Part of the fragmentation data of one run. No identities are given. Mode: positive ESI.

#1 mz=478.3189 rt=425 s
m/z rel_int
95.086 0.10
98.985 0.09
107.086 0.12
128.019 0.09
133.086 0.12
147.077 0.10
148.964 0.12
155.009 0.09
161.056 0.13
198.079 0.09
225.040 0.09
225.114 0.10
228.975 0.10
230.138 0.09
249.113 0.12
256.260 0.10
256.301 0.10
265.247 0.09
271.283 0.10
305.212 0.13
308.328 0.29
312.316 0.09
321.242 0.10
331.208 0.15
339.290 0.15
339.321 0.09
341.246 0.14
351.244 0.10
361.197 0.12
381.139 0.10
391.697 0.10
421.856 0.08
435.316 0.09
476.231 0.16
476.344 0.09
478.321 1.00

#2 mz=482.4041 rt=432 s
m/z rel_int
107.070 0.14
111.057 0.12
123.080 0.15
133.085 1.00
134.088 0.19
151.092 0.12
152.095 0.14
166.084 0.12
177.109 0.38
184.082 0.27
195.116 0.13
223.207 0.17
237.138 0.11
239.147 0.12
254.244 0.12
262.036 0.12
263.231 0.11
264.235 0.13
267.011 0.14
283.172 0.17
284.182 0.12
294.317 0.12
299.069 0.12
308.329 0.51
309.359 0.17
310.338 0.14
324.153 0.13
326.336 0.25
327.385 0.11
335.302 0.11
336.355 0.11
339.285 0.28
369.155 0.13
392.315 0.13
409.230 0.14
480.547 0.25

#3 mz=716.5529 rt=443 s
m/z rel_int
97.101 0.04
111.113 0.04
133.087 0.08
134.028 0.03
149.126 0.06
175.096 0.03
177.111 0.11
184.072 1.00
185.077 0.03
193.133 0.04
226.103 0.03
233.181 0.04
247.096 0.03
253.126 0.05
282.275 0.03
323.344 0.03
337.270 0.15
340.296 0.03
353.224 0.04
360.336 0.04
378.261 0.03
379.278 0.03
393.260 0.03
401.275 0.03
438.374 0.04
439.344 0.04
452.349 0.05
459.298 0.05
478.324 0.03
503.301 0.09
531.491 0.04
559.603 0.03
573.536 0.05
576.506 0.03
577.516 0.31
578.526 0.09

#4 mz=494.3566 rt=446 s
m/z rel_int
112.864 0.10
155.014 0.22
164.028 0.11
184.073 0.24
195.119 0.11
199.101 0.14
206.098 0.12
208.956 0.09
209.223 0.12
223.088 0.14
227.249 0.11
232.090 0.11
239.150 0.13
253.148 0.11
264.270 0.11
270.323 0.16
282.292 0.13
293.744 0.13
298.152 0.10
299.317 0.12
312.232 0.10
320.661 0.09
322.344 1.00
323.346 0.55
335.946 0.14
340.356 0.30
340.395 0.12
341.356 0.42
350.384 0.09
385.108 0.10
403.436 0.11
420.321 0.10
445.343 0.14
466.195 0.10
476.342 0.10
491.504 0.11

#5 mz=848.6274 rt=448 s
m/z rel_int
103.962 0.09
117.090 0.10
124.078 0.10
133.087 0.14
177.110 0.12
184.072 1.00
185.078 0.16
186.083 0.09
204.081 0.12
241.257 0.07
258.294 0.08
259.174 0.07
262.271 0.07
265.162 0.12
265.254 0.09
267.174 0.07
267.219 0.08
285.275 0.09
286.287 0.07
310.184 0.08
311.207 0.07
318.161 0.08
351.285 0.08
380.445 0.09
397.236 0.08
433.332 0.08
540.357 0.09
547.421 0.08
591.534 0.07
598.364 0.07
661.622 0.07
782.584 0.07
788.560 0.09
788.654 0.08
808.006 0.09
846.686 0.08

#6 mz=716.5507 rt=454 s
m/z rel_int
112.079 0.03
115.957 0.03
124.019 0.03
124.997 0.03
132.937 0.03
133.086 0.08
175.099 0.03
177.113 0.10
184.073 1.00
185.074 0.06
197.229 0.05
219.118 0.04
221.140 0.03
235.238 0.03
241.250 0.03
282.295 0.03
293.279 0.03
297.178 0.04
308.292 0.05
313.273 0.03
329.300 0.04
337.270 0.09
337.321 0.03
353.206 0.03
365.307 0.04
389.226 0.03
403.280 0.03
460.248 0.04
496.346 0.03
509.508 0.03
574.523 0.03
575.496 0.03
577.519 0.18
578.525 0.05
579.533 0.04
700.509 0.03

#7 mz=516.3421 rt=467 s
m/z rel_int
112.116 0.08
120.080 0.07
120.968 0.09
123.120 0.15
129.099 0.08
135.114 0.10
151.148 0.09
155.008 0.08
162.999 0.11
173.026 0.11
195.003 0.07
198.045 0.07
217.158 0.09
234.127 0.10
239.231 0.12
241.070 0.09
254.235 0.09
266.275 0.08
301.136 0.10
316.331 0.10
322.349 0.07
326.293 0.08
348.361 1.00
349.373 0.11
366.372 0.38
389.310 0.08
395.286 0.10
405.388 0.11
406.365 0.11
415.293 0.08
425.375 0.10
446.335 0.16
473.327 0.09
475.296 0.12
502.362 0.11
516.340 0.13

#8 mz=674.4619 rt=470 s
m/z rel_int
60.966 0.08
95.084 0.08
115.141 0.10
117.913 0.08
120.075 0.09
135.114 0.08
138.160 0.10
168.066 0.08
184.072 0.59
217.102 0.09
267.121 1.00
268.125 0.20
311.254 0.38
312.260 0.13
322.862 0.08
323.185 0.64
324.185 0.19
341.103 0.08
415.171 0.32
416.182 0.10
433.181 0.66
434.183 0.25
435.187 0.14
471.234 0.15
472.238 0.12
489.250 0.23
490.251 0.09
491.248 0.10
491.255 0.09
492.258 0.09
527.297 0.32
528.314 0.10
545.303 0.17
583.350 0.08
584.362 0.12
603.344 0.08

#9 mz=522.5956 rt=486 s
m/z rel_int
91.054 0.10
103.078 0.12
117.092 0.10
126.050 0.08
149.034 0.12
169.020 0.08
173.062 0.09
184.071 0.44
219.175 0.08
226.187 0.11
228.158 0.14
239.143 0.11
268.296 0.11
270.273 0.08
270.306 0.08
280.156 0.07
284.263 0.12
294.307 0.10
298.348 0.10
311.293 0.09
314.294 0.07
331.144 0.08
339.294 0.07
348.356 0.18
349.377 0.07
357.260 0.08
366.365 0.08
388.216 0.07
389.247 0.09
458.328 0.09
475.227 0.07
480.519 0.07
482.517 0.09
520.318 0.07
520.458 0.09
522.598 1.00

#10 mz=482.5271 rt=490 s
m/z rel_int
110.990 0.15
121.099 0.13
123.115 0.14
126.137 0.11
130.142 0.15
143.141 0.13
149.024 0.12
162.133 0.18
164.926 0.12
184.073 0.13
185.124 0.14
204.023 0.11
225.123 0.13
230.249 0.12
254.277 0.23
255.284 0.11
256.268 0.28
258.276 0.15
270.240 0.12
280.867 0.11
283.311 0.26
286.304 0.14
307.226 0.20
310.265 0.12
336.351 0.11
338.381 0.12
339.293 0.24
346.025 0.14
379.852 0.11
412.276 0.12
417.332 0.12
464.527 0.24
480.396 0.11
480.509 1.00
480.545 0.82
482.526 0.44

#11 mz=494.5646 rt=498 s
m/z rel_int
77.936 0.03
104.106 0.02
115.107 0.02
165.058 0.03
179.067 0.02
184.069 0.02
184.133 0.03
185.116 0.02
195.060 0.02
242.286 0.05
243.271 0.02
254.253 0.02
254.291 0.03
258.198 0.02
270.321 0.02
272.263 0.02
301.204 0.02
310.314 0.03
345.138 0.02
362.185 0.02
363.181 0.02
364.195 0.02
367.811 0.02
396.289 0.02
420.253 0.02
426.198 0.02
441.196 0.02
447.321 0.02
454.501 0.03
460.897 0.02
461.780 0.02
477.820 0.01
491.046 0.02
492.187 0.02
492.397 0.04
494.564 1.00

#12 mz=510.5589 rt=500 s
m/z rel_int
117.088 0.08
130.160 0.07
163.149 0.08
174.139 0.07
184.077 0.06
191.100 0.06
195.099 0.07
202.032 0.06
227.108 0.07
230.240 0.07
235.171 0.07
240.265 0.06
254.284 0.07
256.257 0.07
264.261 0.06
268.306 0.06
274.090 0.06
274.156 0.06
282.272 0.06
282.317 0.20
283.320 0.06
286.304 0.16
287.308 0.06
311.050 0.07
349.224 0.06
356.130 0.06
362.335 0.06
444.212 0.06
446.389 0.06
464.511 0.08
489.387 0.06
492.544 0.15
493.547 0.10
493.592 0.07
508.581 0.12
510.560 1.00

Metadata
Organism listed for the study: Pseudomonas aeruginosa group
Instrument: maXis
Health: cystic fibrosis
Material: sputum (uncultured)
Dataset: WinCF pH Experiments
MassIVE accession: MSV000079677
